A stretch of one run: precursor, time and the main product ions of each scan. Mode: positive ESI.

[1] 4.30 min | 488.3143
171.005=768
250.913=784
293.892=999
307.105=707
322.129=784
325.855=753
361.323=784
389.331=723
415.933=768
448.869=876

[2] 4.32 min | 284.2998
159.104=839
182.969=839
196.942=919
197.001=939
198.930=899
210.122=899
210.939=859
226.933=999
239.125=899
251.124=919

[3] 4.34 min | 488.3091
117.091=611
133.086=564
387.824=611
397.689=576
402.817=635
405.294=693
406.950=670
412.833=729
432.866=799
470.292=999

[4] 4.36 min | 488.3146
198.782=737
235.146=753
326.908=835
341.854=786
362.064=720
371.049=737
386.891=737
396.459=688
408.908=999
428.842=769

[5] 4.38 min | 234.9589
109.065=381
115.974=400
129.014=436
150.966=690
159.071=445
166.966=409
184.969=999
186.898=409
191.940=400
233.191=636

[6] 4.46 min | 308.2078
138.101=157
140.141=193
183.111=177
194.903=161
208.917=169
210.126=999
211.142=210
227.929=189
236.145=298
238.161=218

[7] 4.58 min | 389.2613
107.093=561
149.024=428
177.091=495
261.910=495
298.901=485
330.368=428
331.219=476
353.818=466
387.233=999
387.283=523

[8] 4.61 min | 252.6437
138.049=416
141.064=391
198.933=541
205.012=375
205.967=391
216.921=358
216.950=425
229.196=350
232.942=508
234.949=999

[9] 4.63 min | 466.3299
187.154=295
199.147=905
201.172=310
209.129=384
213.163=551
225.161=300
227.141=364
319.241=300
337.250=694
412.285=999

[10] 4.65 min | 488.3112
209.093=705
215.081=676
222.942=631
311.024=617
349.366=661
350.874=881
368.892=617
413.270=999
450.373=764
450.678=661

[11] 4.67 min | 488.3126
277.006=546
321.840=557
350.897=650
353.964=569
365.439=732
369.288=592
400.887=557
414.258=999
428.845=685
446.871=743

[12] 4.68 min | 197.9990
100.955=495
116.930=414
120.954=772
138.954=569
138.964=934
156.962=999
157.964=406
158.971=390
168.089=374
174.969=869

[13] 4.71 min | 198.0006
101.953=271
120.941=232
134.940=251
138.951=999
139.964=370
140.952=284
156.960=576
166.961=271
174.974=423
176.980=238

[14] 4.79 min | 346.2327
116.069=251
139.078=131
150.091=179
158.115=318
159.120=143
174.075=430
210.890=128
230.138=999
284.852=141
286.203=264

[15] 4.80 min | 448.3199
133.102=754
167.136=771
213.109=736
227.069=841
337.299=771
344.170=719
347.178=754
353.028=911
379.078=789
397.324=999

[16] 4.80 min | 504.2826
286.352=738
316.159=630
321.240=630
326.703=553
348.853=937
357.052=768
391.285=999
417.851=768
427.355=706
494.265=584

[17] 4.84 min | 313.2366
146.103=619
185.122=999
197.131=583
212.139=571
213.148=761
238.095=571
243.913=690
253.090=523
268.215=809
269.212=880

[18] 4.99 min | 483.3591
227.182=357
319.241=366
337.252=999
338.257=503
342.216=357
343.306=390
358.868=406
412.286=406
413.190=512
413.296=374

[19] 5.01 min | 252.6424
116.949=415
121.102=327
174.069=364
181.090=308
193.079=308
198.924=427
216.941=999
219.927=320
231.144=320
234.953=327

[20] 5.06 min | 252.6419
44.903=417
105.068=417
113.985=443
159.131=573
198.929=938
216.929=999
225.173=434
230.110=513
232.936=443
234.942=712

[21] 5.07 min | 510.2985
102.062=489
220.884=541
330.965=489
360.978=520
383.146=468
407.456=489
423.886=458
456.251=458
457.263=520
507.330=999

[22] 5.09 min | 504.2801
142.060=999
198.908=721
218.109=652
236.935=583
242.147=707
245.120=610
313.045=721
382.212=694
447.547=597
495.195=652

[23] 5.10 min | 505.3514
159.046=796
191.063=796
271.866=779
277.109=931
283.909=999
293.864=864
356.150=779
407.062=931
407.918=796
500.430=864

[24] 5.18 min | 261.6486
97.073=527
113.986=999
131.073=481
175.079=490
188.981=490
213.132=749
222.140=814
231.145=546
243.782=509
244.143=611

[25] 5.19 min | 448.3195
158.081=277
158.101=263
209.133=287
213.164=334
227.144=277
295.209=282
319.243=386
337.251=999
338.255=561
412.286=404

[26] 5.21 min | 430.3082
119.085=388
158.088=358
183.122=343
209.133=805
213.159=641
228.179=447
230.926=365
241.189=388
319.237=768
337.253=999

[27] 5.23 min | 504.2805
164.096=696
214.128=666
235.116=666
251.181=666
333.916=635
344.839=605
416.417=605
447.220=590
460.833=605
486.237=999

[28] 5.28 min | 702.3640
143.111=210
231.129=220
261.038=225
262.249=999
264.262=220
268.297=225
398.209=215
420.814=266
475.027=225
540.298=220

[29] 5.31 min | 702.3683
246.227=300
262.249=999
405.850=181
422.313=189
427.161=173
528.017=189
543.204=201
615.986=169
641.053=181
699.345=189

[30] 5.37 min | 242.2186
95.089=999
109.106=422
154.093=433
164.021=402
171.114=577
173.054=505
183.114=412
185.104=433
186.118=443
216.947=463

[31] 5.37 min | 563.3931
279.120=422
283.024=999
335.197=403
347.215=431
373.930=467
397.947=412
398.876=449
434.159=504
468.775=412
561.305=458

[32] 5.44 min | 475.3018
214.121=835
216.065=999
217.120=876
306.860=958
330.346=999
373.788=876
417.248=856
429.283=999
430.285=856
473.245=999

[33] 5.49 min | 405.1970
239.134=424
261.238=389
262.248=637
286.197=398
289.151=451
293.137=495
350.040=999
352.106=389
363.232=442
384.024=460

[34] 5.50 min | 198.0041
120.950=631
138.958=999
139.962=426
140.047=352
140.949=369
146.970=328
156.973=426
157.976=328
158.972=393
174.970=377

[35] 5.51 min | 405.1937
98.983=383
201.923=433
250.257=400
262.249=849
286.202=450
295.946=408
332.024=949
346.896=508
350.046=999
350.051=932

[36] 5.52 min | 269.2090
74.913=737
107.070=737
125.044=835
131.084=786
137.064=950
142.018=737
165.073=753
181.059=967
185.104=999
197.124=753

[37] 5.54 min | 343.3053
111.952=107
144.108=102
153.094=183
165.163=100
183.167=155
184.177=102
197.085=115
236.152=117
240.231=999
241.233=217

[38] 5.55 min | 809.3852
298.258=280
350.041=999
351.052=280
368.052=432
513.097=505
530.098=335
647.303=414
673.035=292
689.722=280
791.412=317

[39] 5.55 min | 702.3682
221.180=249
243.214=220
262.253=999
278.250=258
280.266=354
358.917=215
366.033=210
469.021=210
571.827=249
699.394=244

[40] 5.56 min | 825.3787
262.247=853
280.260=416
322.997=408
366.033=999
367.034=489
384.045=700
528.084=970
647.439=365
663.295=948
807.349=394

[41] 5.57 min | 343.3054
84.883=186
97.069=137
121.070=155
183.168=169
191.142=141
209.110=190
240.233=999
289.916=158
326.260=162
341.247=134

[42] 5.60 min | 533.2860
144.077=799
154.011=749
193.090=765
255.049=799
325.103=932
343.947=999
347.140=899
367.000=882
489.286=749
489.942=832

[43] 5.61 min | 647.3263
119.083=164
160.107=144
262.251=268
270.077=144
280.265=151
350.039=409
368.050=999
392.045=144
516.610=178
524.566=151

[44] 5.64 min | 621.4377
308.149=531
359.275=607
370.885=569
437.192=594
455.800=556
467.944=556
480.735=670
482.697=999
500.787=544
576.773=531

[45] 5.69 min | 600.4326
104.106=192
125.100=227
264.270=247
304.203=172
326.203=200
438.199=188
485.881=184
501.950=188
582.399=999
583.389=282

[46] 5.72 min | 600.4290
99.098=225
104.110=253
105.104=236
143.083=230
178.107=348
262.127=320
387.421=258
440.712=264
582.398=999
583.410=432

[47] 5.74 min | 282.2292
107.083=537
112.999=549
130.118=474
130.980=537
175.029=512
184.980=574
197.121=999
202.983=537
238.151=537
244.013=724

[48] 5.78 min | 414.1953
119.088=999
133.066=414
143.002=385
218.122=385
288.164=437
325.191=414
333.153=799
360.420=422
411.273=481
412.665=392

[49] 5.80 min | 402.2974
158.117=263
159.129=151
174.076=999
186.037=122
188.139=124
230.138=837
235.107=122
286.197=526
287.197=165
342.267=229

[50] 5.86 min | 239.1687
96.991=427
99.007=466
101.061=446
117.931=485
122.965=485
134.939=446
138.944=427
171.105=999
219.170=388
232.948=514

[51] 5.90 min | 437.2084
125.100=819
165.015=671
194.093=901
206.136=639
235.147=704
263.123=671
293.207=688
345.194=737
366.963=999
419.900=721

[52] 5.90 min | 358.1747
173.148=721
185.094=846
192.996=721
194.096=721
228.057=749
259.044=999
275.122=763
277.137=971
277.739=763
293.056=943

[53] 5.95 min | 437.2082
137.001=882
164.925=960
185.180=960
199.132=882
207.063=882
240.098=960
293.233=999
297.138=960
303.134=921
341.214=921

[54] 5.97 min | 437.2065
111.084=899
146.091=732
150.026=816
210.136=849
228.050=849
237.950=833
277.155=999
297.873=749
335.044=833
376.892=866

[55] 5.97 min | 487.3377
127.075=530
137.104=617
177.104=740
221.112=691
283.111=678
289.155=604
293.864=555
356.335=505
428.852=999
441.802=629

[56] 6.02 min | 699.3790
126.106=301
149.060=320
160.130=295
229.194=320
365.131=283
404.161=383
419.171=289
437.188=999
527.909=289
535.274=320

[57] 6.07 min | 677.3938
109.102=278
137.097=238
163.148=240
177.162=391
243.211=999
261.224=645
263.233=262
335.261=319
353.264=394
437.193=810

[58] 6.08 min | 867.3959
153.069=77
221.112=66
453.163=999
454.169=205
454.211=71
455.165=138
455.371=68
456.179=74
640.762=65
741.139=66

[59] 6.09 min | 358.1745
119.086=237
138.024=246
156.035=999
165.051=291
228.061=233
261.039=225
277.137=445
293.053=483
311.068=308
329.173=225

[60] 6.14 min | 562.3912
104.106=999
105.107=243
132.102=283
171.114=203
175.149=196
178.106=338
194.123=200
399.250=211
403.988=200
435.757=203

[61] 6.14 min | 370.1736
136.092=297
171.090=313
199.031=292
208.110=551
217.111=335
228.053=519
289.139=999
311.066=351
341.177=367
354.897=297

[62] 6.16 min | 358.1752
121.099=339
156.036=456
163.150=273
171.002=339
191.036=373
205.120=342
228.054=280
277.138=999
293.054=615
311.063=308

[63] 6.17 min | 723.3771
149.094=999
159.122=618
187.113=565
300.928=802
378.296=841
383.692=684
437.070=644
473.687=749
566.986=591
604.007=631

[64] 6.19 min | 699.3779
215.180=907
243.043=832
275.115=777
293.036=777
295.145=758
307.116=870
379.156=851
446.235=962
518.435=814
524.202=999

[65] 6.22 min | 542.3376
137.055=62
173.135=67
184.073=999
185.078=116
279.200=69
317.062=64
320.135=77
346.059=63
451.490=108
481.226=92

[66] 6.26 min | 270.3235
131.036=53
133.031=86
136.929=65
143.929=53
150.954=56
156.176=161
158.189=999
159.195=140
171.124=53
191.035=54

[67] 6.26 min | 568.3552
104.107=201
105.108=70
184.073=999
199.147=71
215.177=71
239.143=65
289.152=76
444.844=68
507.248=116
508.257=68

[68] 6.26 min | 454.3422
104.106=828
105.112=216
124.997=171
135.076=196
154.130=175
184.073=999
209.087=179
292.913=175
347.041=200
356.004=212

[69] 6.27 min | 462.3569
104.105=999
105.110=279
123.115=267
158.991=267
172.115=273
175.107=267
266.748=335
271.007=292
274.151=261
459.248=261

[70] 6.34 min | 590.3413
105.119=297
135.059=303
215.023=280
318.212=280
320.190=348
325.192=320
387.151=268
447.064=268
531.250=999
532.254=491

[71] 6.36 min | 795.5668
104.107=735
210.130=924
235.192=791
252.214=791
347.171=999
407.188=679
495.116=679
526.091=999
534.170=716
780.522=754

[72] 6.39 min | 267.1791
58.996=272
97.099=213
97.970=218
98.983=999
124.988=232
135.084=223
170.113=252
182.928=232
190.972=213
196.125=213

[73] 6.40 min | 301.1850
98.973=442
117.016=557
135.922=401
141.070=679
148.996=500
184.074=516
184.115=459
192.115=434
267.089=614
279.088=999

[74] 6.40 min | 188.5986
112.072=604
138.069=999
147.071=571
156.079=659
161.063=538
165.081=867
168.079=472
177.085=483
178.085=659
179.947=582

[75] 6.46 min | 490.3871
104.107=865
132.100=686
157.017=641
233.100=701
235.130=805
237.085=820
378.877=775
381.155=746
452.175=641
488.309=999

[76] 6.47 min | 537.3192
104.106=999
131.028=554
145.106=510
223.124=543
269.205=521
301.125=543
349.244=554
381.039=836
441.920=663
535.316=532

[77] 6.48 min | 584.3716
184.064=172
261.222=111
289.157=118
319.210=116
325.133=106
367.192=111
446.964=106
523.228=106
525.278=999
526.286=122

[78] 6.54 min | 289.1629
125.963=999
131.087=745
151.023=729
173.049=808
177.033=856
179.142=777
184.074=793
223.115=729
252.897=824
276.921=729

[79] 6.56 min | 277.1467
119.094=478
130.886=444
133.036=487
136.929=427
143.003=435
149.023=999
180.070=435
224.128=897
228.980=487
252.935=478

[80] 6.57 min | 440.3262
108.092=226
142.024=252
155.009=414
173.140=263
203.121=231
214.915=252
251.061=279
266.283=999
267.290=462
318.185=263

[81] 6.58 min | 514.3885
104.107=999
132.100=520
163.075=315
189.169=328
242.296=308
252.145=301
453.226=328
459.248=629
470.405=356
501.977=315

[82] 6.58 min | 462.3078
203.107=167
230.134=167
337.164=171
339.285=262
348.150=182
402.250=330
417.234=266
419.250=999
420.258=539
460.294=209

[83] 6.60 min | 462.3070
176.992=322
216.215=257
242.280=233
339.282=509
350.203=224
400.244=411
417.236=318
419.255=999
420.180=219
420.253=243

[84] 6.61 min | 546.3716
104.106=334
129.023=191
146.983=299
184.071=999
185.071=573
242.187=211
304.208=231
313.126=195
395.263=211
450.845=223

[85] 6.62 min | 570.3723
104.106=406
157.094=117
173.025=73
184.074=999
185.074=105
289.107=72
291.161=69
389.300=201
402.296=100
552.347=69

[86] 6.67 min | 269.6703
98.983=573
104.110=999
111.048=412
112.996=363
117.980=426
121.022=321
135.119=363
155.107=356
181.105=342
212.997=321

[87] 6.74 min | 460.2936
104.112=341
158.121=329
176.992=999
286.199=646
337.274=394
342.260=599
417.240=928
419.253=517
457.268=405
458.336=347

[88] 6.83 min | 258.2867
104.108=627
118.919=503
119.087=335
131.000=379
136.933=999
154.939=518
162.947=722
166.061=613
198.964=627
236.947=547

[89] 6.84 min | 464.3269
123.041=320
168.081=999
192.148=313
223.126=346
292.303=470
293.172=320
293.301=431
310.307=509
445.290=464
448.357=313

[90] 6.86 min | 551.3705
104.107=634
184.070=999
238.042=380
252.046=373
279.156=574
324.208=484
369.652=432
378.303=552
379.301=469
445.260=440

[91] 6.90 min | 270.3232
99.043=711
104.110=459
109.065=468
111.044=441
147.064=468
150.956=540
154.904=504
171.099=999
184.071=792
254.180=603

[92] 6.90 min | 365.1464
125.064=432
135.114=414
182.132=414
219.087=423
237.082=423
237.205=450
254.145=450
305.165=999
345.238=513
363.179=549

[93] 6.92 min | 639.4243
314.023=462
363.186=515
365.136=999
366.193=578
367.172=483
371.264=494
371.399=473
442.091=473
466.309=568
636.438=641

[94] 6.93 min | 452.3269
155.006=130
173.023=116
207.120=93
280.297=999
281.299=245
298.310=266
323.230=85
378.266=144
408.108=105
450.298=84

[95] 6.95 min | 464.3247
55.965=171
124.017=168
144.082=161
163.106=164
168.955=171
292.299=999
293.302=358
310.308=297
390.277=268
461.333=235

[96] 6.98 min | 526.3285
104.079=205
149.089=324
155.008=250
191.820=209
198.061=220
270.314=220
278.224=198
341.304=999
342.309=462
354.299=242

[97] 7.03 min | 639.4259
116.101=980
233.125=999
263.120=884
271.109=807
306.938=903
362.850=826
373.238=961
391.006=884
469.250=864
637.448=845

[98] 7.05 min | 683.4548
293.186=958
333.128=897
348.129=918
356.399=836
372.221=999
385.223=979
426.760=836
477.208=958
519.724=897
573.805=918

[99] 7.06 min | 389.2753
109.104=691
126.063=589
149.020=935
175.160=653
189.049=615
206.108=640
253.020=961
265.061=602
279.154=999
289.081=678

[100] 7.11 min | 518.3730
97.068=327
104.109=327
195.002=493
301.139=339
422.711=327
445.266=364
457.272=598
459.282=999
460.292=456
516.262=327

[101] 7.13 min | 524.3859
104.108=83
124.997=80
155.007=106
173.019=75
184.072=999
185.078=150
222.117=78
341.304=264
342.309=90
476.260=67

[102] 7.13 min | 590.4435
121.076=466
236.093=423
247.204=999
291.230=855
292.968=440
301.137=584
317.250=449
319.228=940
376.278=466
490.304=559

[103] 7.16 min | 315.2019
136.931=999
172.947=242
174.035=268
181.078=263
188.926=242
192.961=293
196.080=258
228.979=268
250.182=268
279.160=247

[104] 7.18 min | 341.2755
105.068=252
109.036=322
109.066=408
109.100=258
119.086=398
125.055=295
137.059=999
188.961=285
235.125=285
242.916=263

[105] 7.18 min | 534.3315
163.976=195
189.983=262
293.172=187
447.281=999
448.288=203
463.235=213
465.268=205
531.384=229
532.342=218
532.385=177

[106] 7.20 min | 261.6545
123.084=609
133.081=796
136.930=999
154.938=702
163.054=734
163.098=656
174.936=593
175.086=859
197.012=640
235.073=796

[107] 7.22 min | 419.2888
151.116=411
171.062=411
192.957=428
205.896=411
293.135=999
294.169=445
320.075=420
337.852=411
401.306=588
417.290=504

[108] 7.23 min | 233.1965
123.087=554
133.100=403
146.951=462
147.113=621
149.111=487
161.094=714
193.099=395
201.130=395
203.146=663
217.154=999

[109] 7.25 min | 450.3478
109.008=208
126.031=347
280.297=151
376.298=446
377.294=202
432.323=999
432.377=180
433.327=330
434.335=190
448.266=188

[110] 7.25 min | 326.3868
119.088=398
136.929=999
172.950=341
184.201=317
186.221=788
193.096=382
233.067=317
234.247=455
254.063=341
268.308=317

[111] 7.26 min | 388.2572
136.930=599
161.961=393
176.104=827
179.975=427
194.116=999
210.965=703
212.124=413
218.189=358
276.119=964
386.288=909

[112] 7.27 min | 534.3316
204.092=187
222.983=214
240.993=207
367.322=214
429.273=404
447.281=999
448.287=506
531.378=299
532.390=250
534.338=266

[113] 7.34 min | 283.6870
105.113=802
112.990=802
122.031=720
157.069=884
184.073=999
189.802=802
192.027=737
194.967=753
242.987=868
256.173=819

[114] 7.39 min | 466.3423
123.089=150
209.128=127
265.129=135
294.316=999
295.232=127
295.319=295
312.326=330
313.324=173
392.291=160
463.302=270

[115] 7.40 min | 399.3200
133.100=784
149.133=569
162.956=569
173.060=557
192.889=999
255.216=582
273.168=607
311.295=733
313.187=557
397.436=645

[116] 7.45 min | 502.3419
176.990=855
203.181=230
277.186=221
337.198=276
389.313=306
441.291=285
445.255=319
459.287=999
460.292=459
470.424=247

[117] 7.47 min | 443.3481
129.991=922
145.126=999
161.132=788
223.065=826
237.111=884
249.076=884
258.076=768
270.995=845
357.159=788
427.012=807

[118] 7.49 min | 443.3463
149.014=661
163.113=602
201.084=617
203.002=632
251.162=646
293.237=617
395.240=632
414.919=808
440.302=999
441.355=734

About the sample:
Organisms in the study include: Acropora, Porites
Acquired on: maXis
Preparation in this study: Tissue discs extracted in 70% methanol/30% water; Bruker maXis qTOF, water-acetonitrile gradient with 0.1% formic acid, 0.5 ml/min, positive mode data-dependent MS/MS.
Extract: 70% methanol
Transect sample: A
Setting: Flint island
Method: maXis qTOF positive mode
Material: coral or algae tissue disc
Data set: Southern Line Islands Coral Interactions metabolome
